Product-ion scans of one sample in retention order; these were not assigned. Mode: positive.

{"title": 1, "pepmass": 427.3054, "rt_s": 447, "mass": [85.016, 144.100, 163.018, 174.998, 184.073, 319.194, 337.183, 337.224, 338.214, 343.203], "RelativeIntensity": [32, 45, 85, 32, 63, 33, 39, 38, 31, 100]}

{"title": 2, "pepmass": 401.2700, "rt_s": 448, "mass": [163.018, 184.076, 216.981, 313.203, 319.200, 331.212, 337.205, 338.212, 339.221, 356.224], "RelativeIntensity": [33, 35, 15, 15, 31, 22, 100, 32, 17, 14]}

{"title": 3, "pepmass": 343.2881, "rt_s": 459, "mass": [80.058, 86.097, 87.101, 98.984, 107.085, 125.001, 184.074, 264.239, 264.268, 265.269], "RelativeIntensity": [6, 9, 7, 6, 5, 19, 100, 8, 60, 5]}

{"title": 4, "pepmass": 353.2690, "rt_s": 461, "mass": [86.098, 125.001, 184.075, 185.077, 264.271, 265.274, 331.217], "RelativeIntensity": [6, 21, 100, 6, 58, 10, 6]}

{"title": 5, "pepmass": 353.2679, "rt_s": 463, "mass": [86.097, 125.000, 131.000, 174.989, 184.074, 185.077, 189.005, 203.021, 264.270, 265.273], "RelativeIntensity": [4, 17, 4, 4, 100, 4, 5, 4, 65, 13]}

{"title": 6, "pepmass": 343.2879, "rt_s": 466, "mass": [86.089, 95.088, 125.000, 126.009, 184.041, 184.075, 264.237, 264.270, 265.279, 334.255], "RelativeIntensity": [7, 5, 40, 5, 5, 100, 5, 49, 6, 5]}

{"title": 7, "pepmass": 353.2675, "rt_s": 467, "mass": [86.097, 125.002, 149.011, 184.074, 264.239, 264.270, 265.273, 331.217, 332.225, 353.265], "RelativeIntensity": [7, 27, 7, 100, 8, 57, 15, 19, 9, 14]}

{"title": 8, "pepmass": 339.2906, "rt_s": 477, "mass": [86.096, 95.089, 125.000, 184.075, 185.078, 189.006, 236.237, 237.242, 264.271, 265.267], "RelativeIntensity": [6, 4, 14, 100, 6, 4, 51, 10, 12, 4]}

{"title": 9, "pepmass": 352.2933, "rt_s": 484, "mass": [86.097, 125.000, 184.074, 185.077, 256.266, 264.270, 265.275], "RelativeIntensity": [3, 14, 100, 6, 3, 51, 10]}

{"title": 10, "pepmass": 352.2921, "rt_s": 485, "mass": [125.001, 184.073, 185.077, 264.267, 265.272], "RelativeIntensity": [17, 100, 6, 50, 10]}

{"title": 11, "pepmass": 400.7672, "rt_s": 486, "mass": [125.001, 184.032, 184.075, 185.078, 214.943, 256.003, 264.269, 272.991, 319.198, 337.203], "RelativeIntensity": [9, 8, 100, 5, 6, 7, 10, 5, 5, 13]}

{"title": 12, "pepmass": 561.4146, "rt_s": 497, "mass": [140.055, 184.076, 281.179, 339.247, 340.229, 359.174, 502.326, 559.137, 559.410, 561.416], "RelativeIntensity": [3, 11, 7, 6, 3, 3, 3, 6, 3, 100]}

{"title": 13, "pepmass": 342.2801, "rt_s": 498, "mass": [86.099, 98.987, 125.003, 184.074, 187.005, 262.255, 263.253, 264.268], "RelativeIntensity": [7, 6, 17, 100, 3, 33, 4, 27]}

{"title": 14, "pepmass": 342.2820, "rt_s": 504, "mass": [95.085, 98.982, 124.999, 184.074, 185.078, 262.253, 263.264, 264.270, 265.274, 285.282], "RelativeIntensity": [5, 4, 22, 100, 6, 21, 6, 20, 5, 5]}

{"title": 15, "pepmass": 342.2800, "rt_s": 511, "mass": [98.985, 100.995, 124.999, 164.042, 184.074, 185.083, 215.178, 262.253, 264.270, 265.268], "RelativeIntensity": [9, 4, 20, 4, 100, 5, 4, 11, 23, 7]}

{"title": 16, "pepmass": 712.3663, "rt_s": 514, "mass": [114.039, 160.045, 184.074, 213.065, 217.065, 291.100, 303.041, 372.100, 400.098, 418.109], "RelativeIntensity": [15, 100, 54, 18, 20, 61, 14, 14, 23, 20]}

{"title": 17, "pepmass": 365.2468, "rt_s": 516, "mass": [86.099, 125.001, 184.074, 185.075, 236.236, 237.236, 262.258, 264.270, 265.277, 284.301], "RelativeIntensity": [7, 9, 100, 13, 9, 8, 19, 31, 4, 3]}

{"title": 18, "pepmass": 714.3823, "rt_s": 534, "mass": [160.045, 184.075, 213.067, 217.063, 241.062, 291.099, 292.105, 372.103, 400.094, 418.113], "RelativeIntensity": [31, 100, 8, 7, 5, 13, 4, 4, 5, 9]}

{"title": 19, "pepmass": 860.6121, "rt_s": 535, "mass": [184.074, 250.254, 262.255, 263.257, 280.264, 500.484, 518.492, 519.497, 599.504, 603.538], "RelativeIntensity": [83, 10, 100, 21, 12, 8, 26, 17, 7, 9]}

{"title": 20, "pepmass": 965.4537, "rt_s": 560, "mass": [133.082, 145.071, 147.047, 148.052, 149.044, 175.068, 189.091, 191.075, 235.110, 965.449], "RelativeIntensity": [5, 6, 20, 8, 6, 5, 5, 15, 7, 100]}

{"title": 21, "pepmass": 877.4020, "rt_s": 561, "mass": [133.087, 145.069, 147.047, 184.075, 191.075, 192.074, 251.063, 299.063, 305.980, 877.396], "RelativeIntensity": [8, 7, 23, 22, 9, 6, 4, 5, 13, 100]}

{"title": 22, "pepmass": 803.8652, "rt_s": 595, "mass": [146.984, 147.048, 184.074, 621.486, 622.485, 623.509, 745.475, 746.475, 747.493, 803.864], "RelativeIntensity": [17, 8, 100, 11, 5, 8, 7, 4, 5, 8]}

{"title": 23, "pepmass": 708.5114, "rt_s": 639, "mass": [439.204, 495.267, 496.267, 551.330, 552.331, 607.393, 608.396, 609.399, 663.455, 664.462], "RelativeIntensity": [19, 86, 31, 100, 37, 70, 33, 14, 55, 24]}

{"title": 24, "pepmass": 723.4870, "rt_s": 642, "mass": [439.214, 495.267, 496.270, 551.329, 552.332, 607.390, 608.397, 664.465, 685.435, 686.438], "RelativeIntensity": [7, 36, 9, 29, 10, 19, 11, 7, 100, 21]}

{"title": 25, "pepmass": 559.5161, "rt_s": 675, "mass": [124.030, 559.517], "RelativeIntensity": [2, 100]}

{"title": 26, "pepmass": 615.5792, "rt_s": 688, "mass": [615.418, 615.467, 615.576], "RelativeIntensity": [3, 3, 100]}

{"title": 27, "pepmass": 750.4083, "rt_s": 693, "mass": [184.077, 709.381, 710.380, 711.382, 712.385], "RelativeIntensity": [4, 100, 51, 63, 14]}

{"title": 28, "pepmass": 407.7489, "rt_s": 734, "mass": [125.000, 140.985, 163.016, 174.991, 181.025, 184.074, 185.010, 189.005, 334.168, 335.167], "RelativeIntensity": [52, 21, 100, 39, 25, 95, 22, 54, 21, 48]}

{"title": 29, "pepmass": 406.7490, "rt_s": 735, "mass": [125.000, 163.015, 181.026, 184.073, 189.006, 331.135, 333.149, 335.167, 336.168, 351.161], "RelativeIntensity": [41, 76, 24, 62, 28, 20, 46, 100, 23, 27]}

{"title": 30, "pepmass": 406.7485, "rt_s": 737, "mass": [125.000, 163.015, 184.074, 331.138, 333.151, 334.154, 335.167, 336.167, 351.162, 355.193], "RelativeIntensity": [31, 61, 41, 17, 36, 16, 100, 23, 15, 17]}

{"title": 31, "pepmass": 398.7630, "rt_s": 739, "mass": [115.961, 131.974, 133.971, 151.981, 163.015, 247.932, 319.194, 337.207, 338.208, 373.966], "RelativeIntensity": [62, 20, 92, 41, 23, 25, 17, 100, 28, 25]}

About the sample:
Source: Homo sapiens
MS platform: maXis
Material: plasma
Study: S aureus infection biomarkers
Keywords: GNPS, Metabolomics, plasma, human
